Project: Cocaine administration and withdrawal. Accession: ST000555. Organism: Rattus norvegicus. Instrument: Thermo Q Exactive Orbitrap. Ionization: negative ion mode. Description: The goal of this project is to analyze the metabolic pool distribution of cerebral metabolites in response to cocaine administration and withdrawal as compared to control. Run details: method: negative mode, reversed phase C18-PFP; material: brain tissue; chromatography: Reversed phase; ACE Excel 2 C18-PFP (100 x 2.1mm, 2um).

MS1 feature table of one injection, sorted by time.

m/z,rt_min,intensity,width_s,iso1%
424.1,2.90,9.1e3,3,-
318.3,2.90,8.3e3,2,-
844.9,2.90,8.1e3,3,77
241.2,2.90,7.4e3,3,-
378.1,2.90,7.4e3,2,-
331.3,2.90,7.0e3,2,-
945.0,2.90,6.9e3,5,-
797.3,2.90,6.8e3,4,-
354.3,2.90,6.7e3,4,-
957.6,2.90,6.7e3,5,-
332.2,2.90,6.5e3,2,-
355.3,2.90,6.3e3,2,-
554.2,2.90,6.2e3,3,46
386.2,2.90,6.0e3,2,-
984.9,2.90,5.9e3,2,-
261.2,2.90,5.6e3,2,-
641.9,2.91,2.3e4,2,60
750.7,2.91,2.3e4,2,-
640.0,2.91,2.2e4,2,52
839.0,2.91,2.1e4,2,63
183.1,2.91,2.0e4,2,-
319.1,2.91,1.9e4,2,27
428.3,2.91,1.8e4,3,41
517.4,2.91,1.4e4,4,-
914.2,2.91,1.2e4,3,-
962.4,2.91,1.2e4,2,-
892.7,2.91,1.2e4,2,-
882.0,2.91,7.7e3,2,-
370.5,2.91,7.6e3,3,-
870.0,2.91,7.3e3,5,-
811.7,2.91,7.3e3,2,55
662.1,2.91,7.2e3,2,62
856.8,2.91,7.0e3,2,-
586.3,2.91,6.9e3,2,-
562.3,2.91,6.8e3,2,-
326.2,2.91,6.6e3,2,-
435.2,2.91,5.6e3,2,-
302.2,2.92,3.3e4,2,-
748.7,2.92,2.8e4,3,48
622.2,2.92,2.6e4,2,40
862.9,2.92,1.7e4,4,-
637.1,2.92,1.7e4,2,-
860.7,2.92,1.5e4,1,-
636.2,2.92,1.5e4,2,-
258.1,2.92,1.5e4,2,13
701.2,2.92,1.3e4,3,-
933.6,2.92,1.3e4,4,77
479.4,2.92,1.3e4,2,-
614.9,2.92,1.2e4,2,-
439.1,2.92,1.2e4,2,36
659.0,2.92,9.5e3,2,-
978.0,2.92,9.0e3,5,-
518.9,2.92,8.9e3,2,-
660.1,2.92,8.8e3,2,-
785.1,2.92,8.2e3,3,-
967.0,2.92,7.7e3,3,-
443.4,2.92,7.2e3,2,-
852.4,2.92,7.1e3,2,-
961.8,2.92,6.1e3,3,-
578.1,2.92,5.9e3,3,-
960.8,2.92,5.7e3,5,-
849.4,2.92,3.7e4,2,-
438.2,2.92,2.3e4,2,-
558.3,2.92,1.6e4,2,-
923.1,2.92,1.6e4,2,-
782.0,2.92,1.4e4,3,-
637.9,2.92,1.4e4,3,54
383.1,2.92,1.3e4,2,-
958.0,2.92,1.2e4,2,49
922.3,2.92,1.2e4,4,-
734.9,2.92,9.9e3,2,-
801.9,2.92,9.1e3,2,46
679.9,2.92,8.7e3,3,39
573.1,2.92,8.7e3,3,-
982.7,2.92,8.6e3,3,-
804.1,2.92,8.3e3,3,47
675.0,2.92,8.3e3,3,-
384.2,2.92,8.2e3,2,-
969.0,2.92,7.9e3,3,40
805.8,2.92,7.0e3,4,63
575.1,2.92,6.8e3,2,-
809.3,2.92,6.7e3,2,-
929.5,2.92,6.6e3,3,-
344.2,2.92,6.6e3,4,-
536.3,2.92,6.4e3,3,-
256.0,2.92,6.4e3,2,-
589.5,2.92,6.3e3,3,-
371.1,2.93,3.6e4,2,26
581.2,2.93,3.0e4,2,32
445.9,2.93,2.8e4,2,20
583.1,2.93,2.4e4,2,35
560.5,2.93,1.5e4,1,-
585.2,2.93,1.1e4,4,-
988.1,2.93,1.1e4,4,-
943.0,2.93,8.5e3,3,-
592.9,2.93,7.4e3,3,49
756.2,2.93,7.4e3,2,59
466.1,2.93,6.8e3,4,-
921.1,2.93,6.6e3,5,-
425.1,2.93,6.3e3,5,-
835.8,2.93,5.9e3,3,-
920.2,2.93,5.9e3,4,-
690.2,2.93,5.6e3,4,-
783.1,2.94,3.1e4,2,-
492.1,2.94,1.7e4,2,-
660.7,2.94,1.6e4,3,-
272.1,2.94,1.2e4,3,29
966.0,2.94,9.9e3,2,-
897.0,2.94,7.6e3,4,-
734.0,2.94,7.1e3,2,-
833.9,2.94,5.5e3,2,-
991.6,2.94,2.8e4,4,50
491.1,2.94,2.5e4,2,-
458.1,2.94,1.0e4,4,27
338.2,2.94,9.5e3,2,-
628.3,2.94,9.1e3,3,-
732.0,2.94,8.3e3,4,-
733.0,2.94,6.7e3,4,-
785.6,2.94,6.5e3,3,-
460.1,2.94,6.0e3,5,-
982.2,2.94,5.6e3,4,-
725.9,2.95,1.6e4,5,39
754.1,2.95,8.0e3,2,-
729.1,2.95,6.0e3,4,-
967.6,2.95,5.7e3,4,-
340.2,2.95,5.7e3,3,-
747.2,2.96,2.0e4,4,28
834.8,2.96,8.3e3,3,-
381.9,2.97,1.8e4,4,-
603.0,2.97,6.4e3,2,-
764.8,2.97,1.2e4,3,41
559.4,2.97,1.2e4,1,-
766.9,2.97,1.0e4,3,39
603.9,2.97,9.3e3,2,-
884.5,2.97,7.2e3,3,50
781.5,2.97,6.1e3,5,-
667.0,2.98,8.5e3,2,63
882.6,2.98,6.6e3,3,-
952.8,2.99,6.0e3,1,55
788.7,2.99,5.6e3,3,-
777.2,3.00,3.5e4,2,23
716.0,3.00,9.2e3,3,24
642.4,3.00,7.0e3,2,44
904.3,3.00,6.7e3,3,-
737.9,3.00,3.0e4,3,33
795.1,3.00,7.6e3,3,-
773.0,3.01,3.8e4,2,44
775.2,3.01,2.0e4,2,56
705.5,3.01,1.8e4,3,-
241.1,3.01,1.6e4,2,-
287.1,3.01,1.5e4,2,30
271.1,3.01,1.4e4,2,-
759.3,3.01,1.3e4,3,77
770.4,3.01,1.2e4,5,35
242.2,3.01,1.1e4,2,-
892.2,3.01,6.5e3,3,-
574.0,3.01,6.0e3,3,-
903.5,3.01,5.8e3,6,-
377.2,3.02,2.2e4,2,21
528.3,3.02,2.0e4,2,37
848.9,3.02,9.2e3,2,53
893.5,3.02,7.2e3,3,-
789.1,3.02,6.3e3,3,-
871.3,3.02,6.3e3,2,-
411.1,3.02,5.9e3,3,39
471.2,3.03,1.3e4,2,-
397.1,3.03,1.3e4,3,-
338.3,3.03,9.9e3,2,-
227.1,3.03,6.7e3,2,-
374.2,3.03,6.4e3,4,-
725.4,3.03,6.1e3,2,-
847.1,3.03,5.6e3,3,-
921.5,3.04,1.7e4,4,43
921.0,3.04,1.5e4,2,-
253.2,3.04,1.2e4,2,-
465.1,3.04,1.2e4,2,27
827.0,3.04,1.1e4,2,28
961.1,3.04,1.0e4,3,-
372.3,3.04,7.1e3,4,-
931.8,3.04,6.6e3,2,-
309.1,3.06,7.1e3,3,29
507.3,3.06,7.0e3,3,-
373.1,3.07,1.5e4,3,-
992.2,3.07,1.2e4,4,-
241.1,3.07,1.2e4,2,-
981.8,3.08,3.3e4,3,-
283.1,3.08,2.4e4,2,22
471.3,3.08,1.9e4,2,-
980.9,3.08,1.3e4,3,-
639.0,3.08,7.9e3,3,-
992.8,3.08,6.3e3,3,-
647.0,3.08,5.8e3,3,-
553.3,3.08,1.4e4,2,24
348.8,3.08,1.1e4,2,-
305.0,3.08,9.1e3,2,24
287.1,3.08,8.9e3,2,-
530.3,3.08,8.2e3,3,-
575.2,3.08,7.3e3,2,-
442.2,3.08,5.6e3,3,-
558.5,3.09,2.9e4,3,-
224.1,3.09,1.1e4,2,-
988.8,3.09,7.5e3,2,-
989.2,3.10,1.2e4,3,-
560.1,3.10,7.1e3,4,-
376.8,3.11,7.7e3,1,-
818.5,3.12,6.4e3,3,-
497.3,3.12,5.9e3,2,41
773.1,3.13,1.1e4,4,-
470.3,3.13,7.1e3,2,-
896.7,3.13,6.4e3,3,53
752.0,3.14,3.0e4,2,42
225.2,3.14,1.4e4,4,-
769.8,3.14,9.1e3,4,-
468.6,3.14,8.7e3,2,-
787.9,3.14,8.6e3,2,-
803.3,3.14,8.3e3,2,-
951.7,3.14,8.0e3,2,-
312.2,3.14,6.9e3,4,-
472.3,3.14,6.8e3,2,-
961.6,3.14,6.6e3,4,49
385.1,3.14,6.0e3,3,-
780.1,3.14,5.5e3,3,-
998.8,3.14,3.4e4,2,46
754.0,3.14,3.0e4,2,58
996.7,3.14,2.6e4,2,43
229.2,3.14,2.4e4,2,10
775.8,3.14,2.3e4,3,36
756.0,3.14,1.9e4,2,-
627.8,3.14,1.6e4,3,54
771.8,3.14,1.3e4,2,-
774.7,3.14,1.3e4,1,-
793.9,3.14,1.3e4,3,-
750.0,3.14,1.2e4,2,62
777.3,3.14,1.2e4,4,-
630.9,3.14,1.1e4,2,49
629.9,3.14,9.8e3,2,-
792.9,3.14,9.2e3,3,-
994.9,3.14,9.1e3,4,-
987.6,3.14,8.2e3,3,-
846.9,3.14,7.8e3,2,38
361.2,3.14,6.1e3,3,-
953.3,3.14,5.5e3,3,-
619.4,3.15,2.5e4,4,65
859.2,3.15,2.1e4,3,-
795.0,3.15,1.2e4,3,50
642.4,3.15,9.1e3,1,48
527.0,3.15,8.8e3,4,-
791.7,3.15,8.7e3,4,-
235.1,3.15,8.2e3,3,19
562.4,3.15,6.8e3,3,-
758.1,3.15,6.5e3,4,-
632.6,3.15,6.0e3,3,-
702.8,3.15,6.0e3,3,-
448.2,3.15,5.8e3,2,41
585.5,3.15,5.8e3,3,-
330.2,3.15,5.8e3,2,-
849.5,3.15,5.7e3,2,-
531.3,3.15,5.6e3,2,-
362.1,3.15,5.5e3,4,-
858.6,3.16,3.0e4,2,-
995.4,3.16,1.4e4,4,-
328.0,3.16,7.6e3,4,-
701.3,3.16,5.9e3,3,-
354.2,3.16,5.7e3,3,36
354.1,3.17,6.2e3,6,34
605.0,3.18,7.8e3,2,-
784.3,3.18,6.0e3,2,59
431.2,3.19,1.2e4,3,-
223.1,3.20,7.7e3,2,-
851.5,3.21,6.6e3,3,-
852.2,3.21,6.2e3,5,43
723.0,3.21,5.8e3,2,34
974.9,3.21,1.1e4,3,41
988.1,3.23,1.4e4,2,31
158.1,3.23,5.9e3,2,-
285.2,3.24,9.3e3,3,-
488.3,3.24,8.3e3,2,34
772.7,3.24,6.0e3,3,-
376.1,3.25,7.5e3,2,-
391.2,3.25,7.2e3,5,-
977.2,3.25,6.6e3,2,44
741.8,3.25,6.0e3,3,-
320.0,3.26,7.2e3,2,-
941.3,3.27,6.8e3,2,-
636.3,3.27,5.5e3,4,-
675.1,3.28,1.5e4,2,52
359.2,3.28,1.4e4,2,-
836.1,3.28,6.0e3,3,-
801.1,3.29,3.5e4,3,15
931.7,3.29,2.2e4,2,45
968.1,3.29,8.1e3,3,-
943.8,3.29,7.0e3,3,-
390.2,3.29,5.7e3,3,-
843.3,3.29,5.7e3,3,-
944.6,3.30,7.0e3,5,-
811.9,3.30,6.2e3,4,-
942.2,3.30,5.7e3,2,-
802.0,3.30,5.5e3,4,48
982.7,3.30,1.2e4,3,-
787.6,3.31,1.1e4,3,-
197.0,3.31,8.9e3,3,-
322.2,3.31,7.3e3,3,-
958.5,3.31,6.0e3,3,-
893.3,3.32,1.0e4,1,-
333.1,3.32,5.8e3,5,-
784.3,3.32,5.8e3,2,-
913.8,3.33,7.2e3,2,-
787.2,3.33,7.1e3,3,-
780.4,3.33,6.5e3,2,-
476.2,3.34,1.3e4,2,30
243.1,3.34,9.8e3,2,-
240.1,3.34,7.7e3,2,-
986.5,3.35,7.8e3,3,93
326.2,3.36,5.9e3,2,-
350.2,3.37,3.0e4,2,16
304.1,3.37,1.8e4,2,14
372.2,3.37,8.8e3,2,-
405.3,3.37,7.3e3,2,30
995.2,3.37,7.2e3,6,-
359.3,3.37,6.8e3,3,-
869.1,3.37,6.2e3,2,42
868.3,3.37,5.6e3,3,-
929.7,3.39,2.1e4,3,54
431.2,3.39,1.9e4,2,37
213.1,3.39,1.4e4,2,17
796.8,3.39,1.4e4,3,-
597.3,3.39,8.9e3,2,-
797.4,3.39,7.8e3,3,-
481.3,3.39,5.6e3,3,30
190.1,3.39,3.1e4,2,14
935.1,3.39,2.9e4,3,27
460.2,3.39,1.4e4,2,37
292.1,3.39,1.3e4,2,13
946.0,3.39,6.3e3,4,77
844.4,3.39,5.5e3,2,-
322.2,3.40,9.4e3,2,-
966.5,3.40,7.7e3,3,-
996.6,3.40,5.6e3,2,50
931.7,3.41,2.4e4,2,59
605.1,3.41,8.9e3,2,58
488.2,3.41,7.1e3,2,36
943.2,3.41,7.0e3,2,47
633.5,3.41,6.9e3,4,-
437.2,3.42,5.6e3,2,-
815.2,3.42,5.5e3,3,-
787.6,3.43,1.9e4,3,37
898.7,3.43,7.1e3,3,-
887.5,3.43,5.6e3,3,-
819.1,3.44,1.0e4,5,-
281.1,3.44,2.6e4,2,22
324.2,3.44,1.6e4,2,23
752.5,3.44,9.1e3,3,32
996.0,3.45,3.2e4,3,36
939.0,3.45,1.2e4,3,42
634.5,3.46,2.7e4,2,14
825.0,3.46,1.8e4,3,-
993.8,3.46,1.6e4,3,61
381.3,3.46,1.3e4,2,-
937.9,3.46,1.1e4,2,-
925.7,3.46,9.7e3,3,45
982.9,3.46,7.7e3,3,50
597.2,3.46,6.2e3,2,-
989.4,3.46,5.9e3,5,-
861.5,3.47,2.2e4,3,-
936.5,3.47,1.4e4,3,74
596.5,3.47,1.2e4,3,-
873.0,3.47,1.1e4,2,35
962.5,3.47,7.8e3,4,67
872.3,3.47,7.3e3,4,-
982.3,3.47,7.0e3,3,-
884.1,3.47,6.6e3,4,-
881.7,3.47,6.4e3,3,-
824.6,3.48,1.7e4,3,-
925.3,3.48,1.2e4,3,-
904.9,3.48,9.4e3,3,73
809.6,3.48,7.7e3,3,-
129.0,3.48,7.4e3,3,-
906.6,3.48,6.4e3,4,-
916.7,3.48,5.6e3,4,-
831.5,3.48,1.1e4,2,-
727.0,3.48,5.5e3,5,-
386.3,3.49,1.3e4,2,21
907.7,3.49,8.7e3,1,-
759.5,3.50,1.2e4,2,23
938.6,3.50,7.7e3,2,-
961.3,3.50,6.1e3,4,-
792.0,3.50,6.0e3,4,-
195.1,3.51,1.2e4,3,21
638.9,3.51,7.7e3,4,-
323.2,3.51,7.0e3,3,-
922.8,3.51,6.9e3,2,-
708.3,3.51,6.4e3,5,-
798.7,3.52,2.9e4,2,9
328.3,3.52,1.2e4,3,-
870.4,3.52,9.5e3,2,67
238.9,3.52,7.5e3,3,-
758.1,3.52,6.5e3,3,-
759.1,3.52,6.2e3,4,45
723.2,3.52,2.8e4,2,16
964.4,3.52,1.2e4,3,43
